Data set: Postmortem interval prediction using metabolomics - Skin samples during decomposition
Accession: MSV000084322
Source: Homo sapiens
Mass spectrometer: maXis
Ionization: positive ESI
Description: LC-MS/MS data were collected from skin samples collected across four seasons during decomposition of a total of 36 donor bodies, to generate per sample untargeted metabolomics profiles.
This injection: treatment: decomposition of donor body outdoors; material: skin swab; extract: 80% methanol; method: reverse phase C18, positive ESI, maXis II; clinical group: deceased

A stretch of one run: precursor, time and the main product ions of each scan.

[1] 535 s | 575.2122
data = [(151.1039,18),(159.1008,24),(163.1179,21),(173.0851,18),(234.1212,23),(236.9517,18),(237.1544,15),(255.1736,18),(261.0613,15),(261.1103,63),(293.1836,20),(297.2807,25),(298.2349,16),(337.0675,32),(337.0902,38),(338.1070,38),(339.1145,18),(342.9673,16),(365.1434,100),(366.1273,31),(367.1405,20),(396.3678,17),(412.3603,15),(430.3556,15),(431.2701,17),(447.2746,20),(573.4077,42),(573.4517,27)]

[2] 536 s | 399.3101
data = [(97.1003,8),(159.1003,8),(163.0814,11),(175.0316,11),(229.1162,5),(261.9030,6),(269.2401,4),(273.2557,8),(286.1678,6),(309.2932,7),(309.3204,9),(340.3622,7),(351.3575,8),(379.3437,6),(381.3143,7),(397.2943,14),(397.3358,7),(399.3108,100)]

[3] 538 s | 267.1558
data = [(248.2534,7),(249.1476,14),(250.1548,10),(265.1056,5),(267.1529,100)]

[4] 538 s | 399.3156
data = [(128.1113,69),(150.1373,60),(161.1176,50),(163.0838,49),(174.1370,51),(221.0819,50),(235.1370,34),(327.2324,45),(340.1135,42),(380.3304,77),(396.9637,58),(397.3063,100),(397.3764,34)]

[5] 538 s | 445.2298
data = [(114.1014,32),(132.0996,19),(229.1464,21),(230.1745,27),(259.0356,15),(261.0986,15),(297.2490,24),(315.0895,55),(348.8585,5),(358.9931,17),(384.3837,15),(389.1519,18),(389.1719,13),(390.1911,9),(391.1270,16),(401.3029,23),(425.3513,15),(429.3345,13),(429.3842,21),(443.3352,100),(443.4037,15),(443.5346,11)]

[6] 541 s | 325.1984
data = [(161.1266,8),(185.0769,3),(262.1061,5),(264.1960,6),(267.1841,8),(289.1462,7),(323.1327,10),(323.2488,10),(325.1980,100)]

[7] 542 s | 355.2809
data = [(87.0173,71),(180.1428,64),(212.2045,100),(222.0631,71),(248.1308,87),(295.2463,64),(336.2668,61)]

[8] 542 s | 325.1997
data = [(96.0880,7),(124.0896,10),(156.9714,8),(213.0541,14),(214.9126,5),(245.1526,4),(261.8785,2),(267.1379,13),(282.1747,10),(325.1968,100)]

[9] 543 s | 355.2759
data = [(87.1024,6),(167.1438,7),(251.1520,8),(265.9305,6),(280.2411,7),(307.1780,6),(319.1695,8),(353.2667,6),(353.3446,5),(355.2793,100)]

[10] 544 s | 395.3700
data = [(95.0510,60),(97.0960,83),(100.1156,65),(109.1009,75),(112.1215,66),(117.0708,65),(132.0407,40),(149.0612,65),(157.1046,74),(159.0455,100),(161.0811,80),(171.1149,58),(173.1311,54),(190.1046,69),(193.1633,43),(199.1457,51),(213.1672,58),(237.2286,64),(239.1816,49),(241.2037,59),(256.2055,44),(265.1729,65),(265.1920,49),(289.2404,73),(297.2419,76),(338.1224,70),(393.1486,64),(393.2259,66)]

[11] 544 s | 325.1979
data = [(178.1329,13),(256.2426,11),(277.2104,6),(279.2324,17),(323.1265,11),(325.1968,100)]

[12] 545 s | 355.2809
data = [(99.0692,10),(243.1818,9),(267.1173,4),(279.2098,5),(279.2443,6),(298.2259,6),(311.1967,7),(321.1983,6),(338.3423,6),(353.1355,5),(355.2800,100)]

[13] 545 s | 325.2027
data = [(108.9167,23),(112.0439,87),(121.1046,57),(136.9803,100),(183.1671,80),(221.1009,30),(227.1656,71),(256.2468,61),(257.2808,62),(268.1559,90),(289.1943,74),(307.1779,62),(308.2483,78),(323.3439,43)]

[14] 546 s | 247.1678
data = [(105.0719,16),(124.0738,32),(124.0899,100),(165.1113,17),(204.0768,18)]

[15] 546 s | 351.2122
data = [(151.0762,43),(242.0568,60),(291.1847,31),(302.9912,60),(333.1850,51),(334.2910,39),(349.1692,69),(349.1936,100)]

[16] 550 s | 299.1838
data = [(94.0204,4),(113.0952,18),(117.0795,17),(193.1571,15),(219.0975,20),(233.2244,18),(246.2211,14),(253.1700,17),(262.2336,4),(279.2330,13),(280.1753,23),(297.1988,16),(299.1831,100)]

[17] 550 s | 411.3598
data = [(125.0843,49),(173.1263,48),(217.1934,42),(274.1074,61),(296.1816,100),(339.2852,51),(351.2230,51),(362.1785,21),(376.2281,31),(395.3858,68),(409.0800,54),(409.3360,31)]

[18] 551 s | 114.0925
data = [(113.0716,13),(113.8922,7),(114.0266,14),(114.0732,21),(114.0935,100)]

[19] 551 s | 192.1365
data = [(105.0723,100),(106.0653,42),(122.1027,59),(139.0107,40)]

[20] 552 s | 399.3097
data = [(105.0397,10),(124.1238,13),(162.1384,19),(163.0669,13),(197.2114,9),(202.1744,11),(221.2348,15),(229.1944,14),(280.9352,8),(324.1957,11),(358.2095,10),(369.3399,11),(384.3181,6),(397.2849,15),(397.3830,15),(399.3080,100)]

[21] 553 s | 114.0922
data = [(97.4993,3),(114.0918,100)]

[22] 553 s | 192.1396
data = [(105.0697,32),(122.0943,18),(185.1812,5),(192.1428,100)]

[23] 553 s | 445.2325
data = [(86.0953,13),(179.0739,14),(198.1144,10),(205.0783,10),(209.1145,11),(239.1179,8),(259.0302,17),(266.1375,14),(277.1196,13),(309.7012,5),(315.0851,11),(333.1097,14),(334.0514,7),(360.0268,10),(389.1656,18),(390.1644,5),(427.3759,8),(443.0288,8),(443.2936,34),(443.3391,52),(443.3885,11),(445.2349,100)]

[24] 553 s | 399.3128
data = [(163.0742,77),(170.1489,100),(184.9731,28),(215.1646,98),(233.0338,86),(248.2208,75),(299.1531,65),(337.1001,75),(338.3413,63),(379.3042,69)]

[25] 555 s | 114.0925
data = [(96.0835,10),(114.0933,100)]

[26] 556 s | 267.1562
data = [(167.0794,5),(215.1723,3),(249.1427,5),(249.1946,3),(267.1531,100)]

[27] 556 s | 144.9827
data = [(103.9620,9),(121.9660,100),(122.9694,37)]

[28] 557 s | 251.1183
data = [(191.1479,100),(206.1840,29),(207.0996,55)]

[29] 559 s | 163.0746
data = [(162.0695,4),(162.1053,19),(162.9159,14),(163.0389,15),(163.0762,100),(163.1010,13),(163.1354,13)]

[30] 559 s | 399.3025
data = [(104.0578,16),(123.0966,16),(148.0883,18),(208.8957,28),(231.0584,22),(287.1489,14),(300.1670,19),(321.2352,13),(397.2883,12),(397.3422,17),(397.3757,19),(399.3000,100)]

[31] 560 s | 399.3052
data = [(337.0939,11),(357.3105,6),(397.1341,9),(397.3591,20),(397.3767,17),(399.3026,100)]

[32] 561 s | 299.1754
data = [(147.1213,83),(174.9983,49),(200.1997,100),(202.0464,68),(243.2087,81),(279.1298,84),(279.2246,78),(280.1861,51),(281.2383,45)]

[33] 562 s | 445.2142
data = [(177.0357,27),(179.0683,25),(223.0411,47),(233.0706,23),(255.0919,27),(285.0144,23),(333.1111,62),(346.9854,34),(359.0376,23),(389.1700,38),(390.1711,25),(411.4963,12),(443.3068,75),(443.3436,100)]

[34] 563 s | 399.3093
data = [(135.1201,6),(150.1340,5),(205.0117,6),(262.1868,4),(271.1778,7),(272.1441,6),(287.2657,11),(301.2766,8),(337.0857,8),(337.1194,3),(338.0703,8),(351.2990,4),(353.9255,7),(379.3275,9),(397.2258,7),(397.2756,10),(397.3040,15),(397.3428,35),(397.4296,6),(397.7869,2),(399.3078,100)]

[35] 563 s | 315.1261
data = [(105.0366,18),(149.0149,14),(149.0605,100),(150.0568,17),(191.0915,21),(224.1087,14),(281.1735,7),(313.0967,5)]

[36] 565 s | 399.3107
data = [(81.0622,50),(148.0585,48),(175.1042,50),(300.1689,40),(337.0820,96),(337.1148,57),(337.2094,11),(339.1127,40),(397.2364,38),(397.3115,100),(397.3622,67)]

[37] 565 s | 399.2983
data = [(119.0748,50),(139.0714,39),(159.1160,51),(227.1252,38),(241.1427,48),(245.2259,41),(337.1114,28),(341.2148,39),(361.1583,30),(361.2247,32),(383.3319,50),(397.2349,39),(397.2692,30),(397.3408,100),(397.3696,70)]

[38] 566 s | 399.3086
data = [(88.1060,9),(163.0609,9),(193.2000,12),(263.2552,10),(337.0925,10),(348.0530,10),(363.2441,11),(381.3509,8),(388.8997,14),(397.2856,10),(397.3442,62),(397.4633,10),(397.4899,11),(399.3055,100)]

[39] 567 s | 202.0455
data = [(113.0923,9),(156.1078,9),(183.1301,7),(196.9614,9),(200.0439,11),(202.0475,100)]

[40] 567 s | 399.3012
data = [(147.1782,26),(157.0988,16),(184.0680,13),(205.1839,19),(239.1857,15),(246.2339,29),(256.0085,27),(268.2093,14),(337.1084,18),(338.1110,18),(339.1775,35),(353.1830,15),(397.2877,29),(397.3437,100)]

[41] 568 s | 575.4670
data = [(169.0971,16),(189.1123,15),(199.1141,12),(214.1710,14),(233.0725,23),(249.1853,13),(261.1029,42),(261.2020,15),(262.0701,15),(281.2265,11),(291.1367,18),(291.1751,11),(295.2122,12),(303.2944,11),(319.2349,15),(320.2098,16),(337.1022,100),(338.1097,14),(343.2761,13),(365.1336,56),(366.0764,10),(366.1209,19),(371.1405,11),(421.3207,13),(509.6685,12),(573.3992,13),(573.4937,18),(575.4650,88)]

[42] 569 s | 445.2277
data = [(177.0236,23),(177.9528,5),(197.1276,12),(228.9879,8),(231.0247,18),(242.0520,24),(259.0341,9),(261.0797,27),(267.1666,26),(287.0820,12),(315.0831,24),(317.2946,5),(333.1332,13),(343.1787,20),(389.1316,10),(389.1663,15),(427.3601,14),(443.0105,18),(443.3341,100)]

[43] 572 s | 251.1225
data = [(105.0686,11),(169.1632,14),(205.1970,11),(211.2032,12),(216.1354,9),(235.1463,11),(251.1211,100)]

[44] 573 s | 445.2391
data = [(117.8498,5),(233.0584,6),(236.2107,3),(237.0917,10),(259.0477,5),(261.1119,12),(267.1669,5),(279.1867,8),(311.2527,7),(313.8257,6),(315.1138,7),(316.1041,7),(337.0736,5),(345.1507,4),(389.1677,11),(426.3002,6),(443.2110,5),(443.2822,10),(443.3381,41),(445.2377,100)]

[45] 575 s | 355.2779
data = [(161.1032,17),(199.0906,14),(312.0818,10),(314.3047,6),(353.1928,8),(353.2667,16),(355.2784,100)]

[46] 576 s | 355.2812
data = [(117.0693,90),(318.1772,100),(353.2286,78)]

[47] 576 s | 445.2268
data = [(118.0749,8),(132.1018,6),(165.0776,8),(180.0798,7),(193.0940,10),(216.0698,10),(225.1239,10),(259.0414,4),(280.0292,11),(371.1104,7),(389.0973,10),(389.1508,4),(425.3253,7),(441.0094,7),(443.0364,7),(443.2609,9),(443.3067,31),(443.3439,20),(445.2322,100)]

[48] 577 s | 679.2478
data = [(337.1048,52),(338.0945,6),(365.0650,6),(365.1358,100),(366.1392,26),(367.1424,4)]

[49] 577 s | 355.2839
data = [(189.0970,7),(222.0566,3),(241.0619,9),(243.0763,7),(253.1343,7),(277.0192,9),(353.0455,12),(353.2323,5),(353.3460,10),(353.3730,11),(355.2799,100)]

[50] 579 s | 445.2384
data = [(82.9870,19),(179.0663,16),(231.0335,15),(233.0372,13),(233.0791,15),(258.9777,22),(289.2802,13),(291.7666,4),(315.0733,11),(333.1077,9),(335.2509,19),(343.1675,14),(371.0162,10),(371.1590,12),(399.2094,12),(443.2809,8),(443.3347,37),(445.2332,100)]

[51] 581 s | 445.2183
data = [(259.0157,36),(259.0313,35),(279.1896,26),(315.0928,38),(316.1138,30),(389.1574,40),(427.3308,37),(429.0174,22),(443.2040,45),(443.2818,46),(443.3349,100)]
